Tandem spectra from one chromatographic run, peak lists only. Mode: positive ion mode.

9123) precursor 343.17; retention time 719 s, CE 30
strong (>30%): 61.45 62.77 64.01 65.41 68.02 68.03 85.83 92.45 102.10 109.18 122.60 124.22 132.09 150.03 155.27 220.85 225.65 229.19 263.08 268.02 298.85 325.32

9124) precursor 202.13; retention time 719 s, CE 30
strong (>30%): 50.97 59.25 60.08 65.42 66.40 66.58 67.96 84.28 104.78 118.94 120.85 137.26 153.07 160.78 177.27

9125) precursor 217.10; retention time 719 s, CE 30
strong (>30%): 54.53 56.61 63.42 68.54 68.62 69.57 94.04 102.92 114.79 115.74 116.56 120.23 122.87 139.24 142.19 151.81 171.53 208.83

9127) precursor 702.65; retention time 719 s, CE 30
strong (>30%): 60.57 62.92 65.45 65.45 68.16 71.04 83.18 88.34 90.99 104.98 123.06 129.87 156.72 243.83 301.24 301.48 301.50 316.06 372.27 417.91 448.11 667.26

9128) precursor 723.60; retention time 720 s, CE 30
strong (>30%): 56.89 58.25 60.62 65.48 67.48 73.88 74.04 74.11 76.48 77.37 77.67 79.67 80.65 88.52 106.36 129.53 170.24 180.42 225.26 251.51 337.63 649.93

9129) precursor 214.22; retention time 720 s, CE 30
strong (>30%): 53.45 62.89 65.35 65.42 65.43 65.43 68.11 72.44 75.00 77.20 126.19 128.80 140.10 143.89 153.48 153.55 170.13 181.27

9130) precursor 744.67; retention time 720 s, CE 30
strong (>30%): 60.06 60.50 74.10 96.40 97.36 129.54 130.65 154.67 177.10 225.58 236.35 258.56 261.26 293.15 301.49 305.31 440.07 512.90 515.36 643.91 729.83

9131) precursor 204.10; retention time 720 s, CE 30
strong (>30%): 53.70 58.72 58.73 59.73 61.05 63.33 63.41 63.41 66.00 66.03 68.75 78.19 89.27 115.25 116.34 117.69 135.14 142.76 156.57 163.53 178.92

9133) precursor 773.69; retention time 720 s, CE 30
strong (>30%): 55.52 65.46 65.48 65.57 66.87 71.03 71.13 74.08 74.10 77.36 79.39 79.54 102.28 154.00 164.27 224.44 289.46 361.78 381.59 426.17 469.15 563.16

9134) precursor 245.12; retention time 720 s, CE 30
strong (>30%): 56.11 62.93 77.31 102.74 121.01 128.97 180.57 224.25
medium (5-30%): 55.97 62.42 62.88 76.10 116.69 126.19 138.58 159.58 221.78

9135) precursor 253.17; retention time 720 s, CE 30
strong (>30%): 65.78 67.24 68.14 71.56 77.25 77.65 96.30 96.35 98.28 102.10 111.86 224.95

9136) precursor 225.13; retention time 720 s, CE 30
strong (>30%): 220.91 220.92
medium (5-30%): 51.87 52.97 65.51 65.55 68.21 68.23 77.35 79.48 80.83 83.46 98.04 102.19 102.99 103.60 139.51 168.24 190.11 195.55 219.04 220.03

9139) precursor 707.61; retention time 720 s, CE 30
strong (>30%): 84.56 204.83 222.99 282.70 301.49 491.53 505.30
medium (5-30%): 58.63 63.06 65.57 68.25 71.09 72.21 77.39 80.26 90.15 97.80 128.93 140.36 146.37 179.76 198.09

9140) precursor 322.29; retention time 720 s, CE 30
strong (>30%): 54.36 56.60 63.03 65.63 68.32 71.20 74.35 92.21 135.05 158.82 200.98 224.86 224.87 286.86 305.47

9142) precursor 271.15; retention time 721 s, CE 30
strong (>30%): 56.13 56.23 58.99 59.70 61.24 68.15 77.27 77.47 81.07 82.57 84.45 88.49 101.55 102.25 102.72 129.03 136.48 141.54 157.99 191.57 203.76 264.89

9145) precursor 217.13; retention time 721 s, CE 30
strong (>30%): 50.48 52.25 56.05 65.48 65.55 73.83 74.00 77.35 77.37 80.70 82.98 93.30 96.43 99.22 101.59 102.67 106.64 110.80 117.95 134.86 184.55

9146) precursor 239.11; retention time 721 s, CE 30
strong (>30%): 55.68 61.12 63.05 65.49 65.50 68.56 70.97 73.55 80.87 87.18 94.49 113.08 113.47 118.70 150.64 193.33 222.60
medium (5-30%): 59.39 77.37

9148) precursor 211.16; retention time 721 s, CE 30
strong (>30%): 54.50 55.79 62.82 63.52 63.90 66.91 68.10 68.11 68.12 79.53 80.75 84.34 87.51 115.22 126.54 136.99 142.84 180.73 182.09 187.86 189.99 208.13

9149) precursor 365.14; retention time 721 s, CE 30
strong (>30%): 72.53 131.94 152.42 153.68 161.31 222.41 222.43
medium (5-30%): 56.32 56.60 58.69 63.48 68.07 68.77 71.62 83.52 118.88 124.83 127.39 129.99 145.57 192.03

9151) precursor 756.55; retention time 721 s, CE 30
strong (>30%): 221.95 301.50
medium (5-30%): 54.02 81.09 104.70 112.20 139.67 181.36 202.66 223.24 240.04 253.11 309.18 389.34 427.43 690.90

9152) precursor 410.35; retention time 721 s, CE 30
strong (>30%): 91.48 119.48 157.38 180.39 245.48 301.48
medium (5-30%): 57.73 60.06 65.77 70.96 74.30 102.10 120.83 139.63 215.89 217.28

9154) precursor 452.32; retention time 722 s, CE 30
strong (>30%): 77.36 221.14 221.15 301.48 301.50
medium (5-30%): 53.37 65.54 68.11 71.03 71.10 74.09 74.16 80.82 84.51 105.43 115.26 118.86 131.14 310.49 337.15 375.16 394.98

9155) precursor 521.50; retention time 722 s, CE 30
strong (>30%): 221.14 301.49
medium (5-30%): 61.06 63.55 63.60 64.96 66.12 73.77 74.83 78.88 81.48 84.45 85.37 90.43 109.85 111.26 114.36 132.62 191.46 210.11 277.00 298.09

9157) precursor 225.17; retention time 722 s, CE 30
strong (>30%): 59.59 62.91 63.47 65.51 67.48 70.54 70.54 71.02 80.82 84.44 98.01 98.93 100.60 102.53 104.89 108.55 136.41 191.13 194.78 197.74 205.42

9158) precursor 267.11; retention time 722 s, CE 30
strong (>30%): 50.80 53.67 60.90 62.86 62.91 65.45 68.16 71.04 73.99 86.23

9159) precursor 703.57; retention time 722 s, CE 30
strong (>30%): 142.03 150.28 222.77
medium (5-30%): 51.81 60.11 60.60 62.81 63.04 69.79 73.96 84.81 92.47 93.24 105.19 108.37 111.66 128.23 172.72 180.52 256.69 482.58

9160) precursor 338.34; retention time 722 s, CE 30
strong (>30%): 220.76
medium (5-30%): 51.03 52.63 55.45 62.94 63.08 65.03 65.56 68.21 68.28 71.05 80.97 122.10 126.90 131.72 146.38 146.44 226.04 262.51 268.54 301.48 301.50

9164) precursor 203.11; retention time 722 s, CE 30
strong (>30%): 50.51 53.51 62.96 74.17 74.17 74.22 88.28 92.86 107.55 128.60 134.47 149.08 150.53 155.77

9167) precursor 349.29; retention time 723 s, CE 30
strong (>30%): 222.61
medium (5-30%): 56.51 59.02 64.72 65.64 68.85 74.81 75.00 77.41 85.03 90.65 95.54 107.12 111.74 113.70 120.55 123.99 222.60 267.73 277.42 282.39 301.50

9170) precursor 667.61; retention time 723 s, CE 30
strong (>30%): 224.07 464.82 498.61
medium (5-30%): 63.12 65.67 68.35 71.22 78.99 80.76 94.21 97.79 111.31 117.15 141.36 170.77 175.32 201.62 270.51 391.26 423.11

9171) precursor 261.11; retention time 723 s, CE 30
strong (>30%): 52.28 62.98 62.98 63.11 65.48 68.17 68.33 68.33 69.22 71.12 75.22 77.44 80.93 91.55 161.72 209.53 256.83

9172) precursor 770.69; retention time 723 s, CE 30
strong (>30%): 57.02 65.53 68.19 76.44 79.90 86.97 96.01 220.87 223.81 307.09 323.15 357.87 422.19 592.67 671.54 680.75
medium (5-30%): 56.56 57.24 60.62

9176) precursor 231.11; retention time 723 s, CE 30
strong (>30%): 222.42
medium (5-30%): 50.39 63.02 65.51 76.84 85.95 96.39 102.09 152.34 161.56 210.17 217.92 225.86 228.00

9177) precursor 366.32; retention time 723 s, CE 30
strong (>30%): 221.70
medium (5-30%): 51.87 68.18 68.29 71.19 77.57 88.47 89.61 115.26 122.21 143.12 161.34 203.43 218.67 242.70 301.49 312.41

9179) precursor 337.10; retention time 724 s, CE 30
strong (>30%): 103.18 222.77 301.49
medium (5-30%): 54.84 56.28 58.20 63.07 66.04 71.65 78.02 81.03 81.79 93.79 97.99 108.70 115.62 128.94 274.00 281.50

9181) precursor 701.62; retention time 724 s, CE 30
strong (>30%): 52.35 53.02 53.26 55.78 60.49 64.72 68.07 77.20 77.91 102.40 107.52 125.23 132.26 153.67 172.05 225.68 302.40 564.16

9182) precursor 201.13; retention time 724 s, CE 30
strong (>30%): 60.56 65.32 65.38 66.69 70.87 71.00 71.01 98.36 107.69 149.27

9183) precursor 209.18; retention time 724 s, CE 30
strong (>30%): 53.01 62.92 62.93 63.02 63.08 64.72 65.56 68.20 68.22 68.24 74.26 87.31 102.09 114.76 121.35 143.80 147.38

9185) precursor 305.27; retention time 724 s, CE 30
strong (>30%): 58.66 58.70 60.99 63.40 66.42 68.70 71.57 77.90 89.19 96.43 115.25 212.09 223.24 223.25 232.36

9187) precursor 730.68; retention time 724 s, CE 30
strong (>30%): 52.12 52.39 60.55 62.85 63.02 64.03 64.42 68.20 68.25 84.49 103.48 108.20 109.90 138.24 150.65 162.43 167.59 186.81 224.94 224.95 284.43 401.65

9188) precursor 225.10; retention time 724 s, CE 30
strong (>30%): 221.11 221.12
medium (5-30%): 52.93 60.40 62.26 62.65 65.55 65.61 68.18 71.24 71.74 73.25 74.20 102.44 125.29 126.11 185.10 222.34

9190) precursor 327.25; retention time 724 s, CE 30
strong (>30%): 62.80 62.85 62.86 62.87 65.26 65.40 65.72 68.10 70.97 73.95 77.27 80.60 80.74 84.34 110.25 115.26 119.99 146.12 202.86 214.05 224.08 301.50

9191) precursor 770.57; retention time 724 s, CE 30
strong (>30%): 61.01 63.41 63.78 64.88 65.89 81.48 87.77 88.85 115.25 139.51 159.69 191.22 214.03 251.42 268.65 298.48 301.48 301.50 456.81 559.34 698.99 737.93

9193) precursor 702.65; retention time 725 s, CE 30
strong (>30%): 52.52 58.24 63.00 68.22 68.25 68.27 75.09 77.41 81.41 112.69 163.53 165.26 224.25 247.74 301.49 303.82 321.97 322.87 336.79 422.56 430.38 645.22

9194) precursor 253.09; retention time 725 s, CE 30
strong (>30%): 222.70
medium (5-30%): 56.71 61.91 62.88 62.89 62.95 65.59 68.13 68.17 68.17 68.25 71.00 71.03 74.10 76.26 77.28 77.30 80.77 80.83 95.64 101.72 136.51

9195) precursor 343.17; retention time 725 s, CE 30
strong (>30%): 51.90 60.43 74.07 77.30 83.37 86.63 107.41 114.37 130.92 152.79 190.22 190.42 211.41 225.18 236.74 237.38 243.93 280.00 306.62
medium (5-30%): 64.77 65.41 132.27

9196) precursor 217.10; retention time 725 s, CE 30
strong (>30%): 50.52 56.98 57.85 60.44 62.74 64.44 73.97 114.86 127.50 150.10 208.81

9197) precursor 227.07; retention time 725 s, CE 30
strong (>30%): 58.69 58.78 61.03 63.39 63.42 65.86 65.98 68.69 68.74 71.63 74.71 81.42 84.25 85.09 116.68 127.89 134.75 202.15 212.31 220.07 222.85 224.88

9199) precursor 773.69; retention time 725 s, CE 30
strong (>30%): 53.79 62.93 62.97 62.97 62.99 65.46 65.47 68.19 69.72 77.31 80.97 83.90 87.70 91.07 105.23 174.60 219.54 301.49 321.94 412.37 678.53 729.35

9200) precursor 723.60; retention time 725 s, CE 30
strong (>30%): 62.92 65.44 68.12 68.14 71.17 74.73 77.32 83.95 100.58 130.02 216.55 255.22 261.38 275.50 301.50 363.43 459.07 663.79

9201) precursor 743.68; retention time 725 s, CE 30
strong (>30%): 52.21 59.06 62.94 68.17 68.23 90.29 91.07 92.69 101.29 104.30 150.34 152.30 301.49
medium (5-30%): 55.53 70.90 73.38 73.79 85.68 103.73 115.26 140.16 422.50

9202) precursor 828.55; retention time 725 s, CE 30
strong (>30%): 62.90 65.39 65.40 65.46 68.14 70.82 71.01 74.07 101.37 102.10 116.25 118.92 156.75 160.02 225.25 225.27 235.20 241.51 264.84 301.49 342.34 623.78

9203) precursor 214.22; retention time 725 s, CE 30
strong (>30%): 56.40 56.81 61.06 63.45 63.48 63.84 66.38 67.66 68.76 68.84 78.37 80.46 98.34 141.59 162.58 162.79

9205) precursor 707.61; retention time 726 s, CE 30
strong (>30%): 53.21 56.06 62.76 65.26 65.27 66.37 68.00 70.63 73.94 86.76 89.03 107.29 143.06 148.67 159.84 172.84 207.85 224.44 274.87 275.01 301.48 408.01

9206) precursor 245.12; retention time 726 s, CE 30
strong (>30%): 220.90 220.92
medium (5-30%): 58.25 60.63 61.38 62.31 62.38 62.77 66.50 71.02 80.62 80.74 111.94 144.17 170.15 191.52

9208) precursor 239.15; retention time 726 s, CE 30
strong (>30%): 52.47 58.45 62.71 65.25 67.94 76.96 77.04 77.07 81.30 85.01 97.61 136.39 156.15 166.95 193.16 193.89 202.99 204.74 217.11 224.24 224.26 232.30

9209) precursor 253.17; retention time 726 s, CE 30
strong (>30%): 54.23 54.27 59.66 63.41 68.48 68.56 69.65 73.54 91.17 96.35 122.50 131.62 193.64 202.06 224.24

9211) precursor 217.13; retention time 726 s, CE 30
strong (>30%): 55.67 62.85 62.88 65.40 65.42 65.45 65.45 68.09 68.12 70.96 71.08 73.77 74.01 77.35 80.73 88.67 90.13 90.43 91.07 127.20 199.18 209.30

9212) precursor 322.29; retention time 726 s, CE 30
strong (>30%): 60.13 62.82 62.84 62.91 63.12 63.71 65.25 65.32 65.36 67.65 68.09 77.34 84.50 86.86 96.13 101.77 102.11 155.21 191.69 223.86 223.87 251.25

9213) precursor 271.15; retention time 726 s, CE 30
strong (>30%): 51.66 59.72 61.37 62.80 62.83 65.37 72.15 77.28 77.32 81.68 84.07 84.52 88.19 107.44 109.85 114.30 215.13 224.86 224.87 233.19 239.72 257.60

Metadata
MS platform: Thermo Q Exactive HF-X Orbitrap
Method: reversed phase C30, polarity switching
Run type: pooled QC
Run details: sec fraction: QC Pool; material: Blood (plasma); chromatography: Reversed phase; Thermo Accucore C30 (150 x 2.1 mm, 2.6 µm); sample source: Plasma VLDL Fraction
Data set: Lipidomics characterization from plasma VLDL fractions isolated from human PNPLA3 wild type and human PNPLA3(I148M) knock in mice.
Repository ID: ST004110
